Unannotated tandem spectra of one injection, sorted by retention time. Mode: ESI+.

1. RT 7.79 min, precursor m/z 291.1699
# peak_mz	Rel. Int.
132.0841	100
84.0809	69
291.1727	16
147.0440	13
204.1019	11
274.1435	5

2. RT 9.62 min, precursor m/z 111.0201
# peak_mz	Rel. Int.
88.0043	100
97.0095	59
87.0041	10
83.0493	6

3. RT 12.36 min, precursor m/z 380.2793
# peak_mz	Rel. Int.
320.2582	100
380.2838	74
98.0965	42
303.2310	31
105.0699	27
81.0700	27
362.2693	26
107.0856	25
274.2162	23
119.0855	22
154.1228	22
275.2001	21
250.1798	21
133.1011	21
257.1896	20
80.0497	18
93.0698	18
79.0544	18
91.0542	18
147.1169	15
204.1386	15
140.1070	14
95.0856	14
145.1013	13
121.1011	12
159.1171	12
131.0854	12
94.0652	11

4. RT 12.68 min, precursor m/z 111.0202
# peak_mz	Rel. Int.
88.0043	100
97.0095	64
87.0041	7

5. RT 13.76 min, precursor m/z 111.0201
# peak_mz	Rel. Int.
88.0043	100
97.0095	62
87.0041	8

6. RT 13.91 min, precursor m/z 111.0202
# peak_mz	Rel. Int.
88.0043	100
97.0095	66
87.0041	10

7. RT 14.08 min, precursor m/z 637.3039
# peak_mz	Rel. Int.
637.2984	100
605.2397	75
545.2183	53
577.2825	26
573.2134	15
499.2130	15
517.2239	12
531.2393	11
529.2229	11
591.2601	10
489.2326	7
619.2950	6
471.2251	6
535.2358	5
459.2204	4
476.2160	4
486.2034	4
485.2437	4
501.2333	4
475.2174	4
606.2413	4
515.2438	4
527.2083	3
449.2339	3
559.2280	3
473.1871	3
458.2056	3
477.2277	3

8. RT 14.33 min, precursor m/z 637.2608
# peak_mz	Rel. Int.
559.2301	100
619.2537	65
577.2813	36
587.2289	15
531.2372	14
473.2341	12
549.2478	10
591.2605	9
499.2134	5
517.2220	5
485.2337	5

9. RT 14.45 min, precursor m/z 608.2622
# peak_mz	Rel. Int.
503.2451	100
549.2501	84
608.2622	67
591.2605	53
475.2115	52
531.2388	48
548.2401	43
521.2579	30
515.2419	22
559.2323	20
476.2154	19
485.2348	18
477.2228	16
461.1887	16
517.2231	16
536.2430	15
488.2237	14
550.2554	12
421.2385	12
459.2182	12
504.2473	11
449.2338	10
460.2249	9
420.2304	9
489.2268	9
452.2191	8
499.2120	8
405.2064	8

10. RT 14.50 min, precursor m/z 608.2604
# peak_mz	Rel. Int.
591.2588	100
549.2549	89
608.2660	87
327.0780	78
503.2441	70
531.2397	66
495.2664	63
496.2693	50
548.2390	33
552.3301	28
515.2438	27
476.2231	26
383.1392	25
439.2043	23
477.2242	23
485.2326	22
475.2097	21
551.3296	18
384.3517	15
81.9871	13

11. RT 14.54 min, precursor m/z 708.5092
# peak_mz	Rel. Int.
495.2654	100
327.0776	83
439.2036	73
607.3910	62
551.3291	49
383.1407	46
663.4522	45
496.2692	13
609.3975	10
497.2703	9
608.3932	8
328.0824	7
440.2081	4
81.0701	4

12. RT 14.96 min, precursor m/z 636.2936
# peak_mz	Rel. Int.
577.2821	100
503.2455	71
559.2716	65
549.2877	64
636.2943	60
619.2899	57
475.2115	50
536.2410	42
576.2743	40
477.2256	28
452.2203	17
473.2340	17
460.2261	17
421.2379	15
459.2159	14
502.2348	12
420.2303	12
492.2520	12
521.2189	11
587.2637	11
433.2383	11
405.2080	10
476.2225	10
462.2060	9
535.2304	8
424.2258	5
449.2334	5
406.2156	5

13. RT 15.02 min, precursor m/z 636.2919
# peak_mz	Rel. Int.
619.2916	100
636.2921	83
577.2817	81
559.2702	79
503.2439	43
576.2695	38
549.2870	34
475.2144	24
502.2339	12
421.2371	10
536.2413	10
477.2239	7
459.2168	7
499.2169	7
516.8884	6
578.2946	6
246.8209	6
488.2194	6
346.2517	6
215.8358	5
407.3184	5
629.3946	5
419.4420	5
154.8336	5

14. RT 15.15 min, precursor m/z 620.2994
# peak_mz	Rel. Int.
620.2993	100
459.2171	77
561.2858	36
519.2358	26
460.2251	15
588.2729	12
433.2386	11
461.2336	10
473.2336	6
560.2795	6
533.2505	5
605.2762	5
445.1915	4
545.2556	4
431.1757	3
487.2103	3

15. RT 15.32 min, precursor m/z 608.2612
# peak_mz	Rel. Int.
503.2445	100
608.2595	84
549.2488	79
548.2387	55
475.2109	52
591.2601	48
531.2400	30
521.2554	24
504.2527	18
476.2157	17
477.2239	17
488.2232	16
536.2406	15
452.2218	14
460.2252	14
515.2438	13
447.2164	13
502.2354	12
487.2136	11
489.2236	10
559.2309	9
421.2368	9
420.2300	8
485.2318	5
459.2169	5
549.1682	5
535.2289	5
405.2071	4

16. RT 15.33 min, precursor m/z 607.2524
# peak_mz	Rel. Int.
607.2552	100
547.2271	29
503.2434	21
475.2065	12
579.2535	9
460.2219	6
461.2297	6
501.2236	5
491.2002	5
433.2365	3
548.2371	3
459.2151	3
445.1998	3
487.2076	3
431.2230	2
417.2024	2
419.2208	2
429.2027	2
502.2320	2
520.2448	2
257.1226	1
93.1268	1

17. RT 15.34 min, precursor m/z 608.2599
# peak_mz	Rel. Int.
503.2440	100
608.2613	67
549.2488	61
548.2354	55
475.2108	38
531.2364	35
591.2648	32
476.2176	29
521.2515	23
504.2474	21
488.2176	18
485.2331	10
502.2325	9
420.2291	8
515.2419	8
477.2254	8
536.2427	7
447.2180	7
460.2227	7
492.2100	6
489.2271	6
421.2376	6
434.2440	6
419.2298	5
356.1326	5
311.2803	5

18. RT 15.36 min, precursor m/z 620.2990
# peak_mz	Rel. Int.
620.2996	100
459.2175	68
561.2861	42
519.2365	27
588.2728	12
460.2242	12
461.2329	12
433.2394	8
560.2784	6
473.2342	5
533.2502	5
605.2745	5
445.1931	4
545.2551	3
487.2125	3

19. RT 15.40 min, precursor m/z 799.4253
# peak_mz	Rel. Int.
178.1227	100
179.1261	30
119.0492	24
91.0544	8
120.0525	6

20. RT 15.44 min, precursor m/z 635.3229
# peak_mz	Rel. Int.
635.3240	100
575.2603	31
533.2559	22
593.2759	19
461.2370	7
460.2269	4
445.2052	3
459.2197	2
433.2436	2
440.0273	2
446.2099	2
252.3021	2
306.7438	2
492.5263	2
90.9508	1
74.0937	1

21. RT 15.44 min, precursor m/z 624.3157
# peak_mz	Rel. Int.
624.3161	100
564.2967	29
563.2918	26
463.2362	12
462.2323	5
562.2875	5
571.4533	4
490.4591	4
509.0954	3
436.2526	3
476.2498	3
370.3783	3

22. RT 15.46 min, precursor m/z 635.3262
# peak_mz	Rel. Int.
635.3239	100
575.2603	30
533.2563	18
593.2732	11
460.2248	4
255.7127	3
445.3468	3

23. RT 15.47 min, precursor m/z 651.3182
# peak_mz	Rel. Int.
559.2713	100
619.2935	86
651.3220	56
473.2325	23
587.2654	22
485.2329	7
459.2188	6
545.2541	6
549.2856	5

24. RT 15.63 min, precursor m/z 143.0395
# peak_mz	Rel. Int.
120.0236	100
97.0076	42
79.0180	35
88.0232	22
78.9972	5
70.0129	5
102.0130	5
84.9598	4
138.0341	4

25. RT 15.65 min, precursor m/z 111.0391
# peak_mz	Rel. Int.
88.0043	100
97.0095	64
87.0041	9

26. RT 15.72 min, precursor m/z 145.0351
# peak_mz	Rel. Int.
122.0192	100
121.9662	41
97.0076	18
99.0440	12

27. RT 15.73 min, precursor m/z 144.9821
# peak_mz	Rel. Int.
122.0192	100
121.9662	42
97.0076	16
99.0440	13

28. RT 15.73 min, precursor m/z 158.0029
# peak_mz	Rel. Int.
125.0025	100
97.0076	72
106.9919	31
78.9972	8

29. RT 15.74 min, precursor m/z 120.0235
# peak_mz	Rel. Int.
97.0076	100
120.0236	95
102.0914	29
78.9972	13
102.0130	5
78.9307	5

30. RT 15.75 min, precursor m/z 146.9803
# peak_mz	Rel. Int.
123.9644	100
124.0149	42
119.0491	18
91.0542	10
142.0255	10
105.9537	7
146.9806	5
97.0076	5

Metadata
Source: Solanum lycopersicum
Acquired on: Q Exactive
Method: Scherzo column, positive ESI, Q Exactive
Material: Leaves
Extract: methanol-water (1:1)
Dataset: Tomato Endophyte Positive Mode
Repository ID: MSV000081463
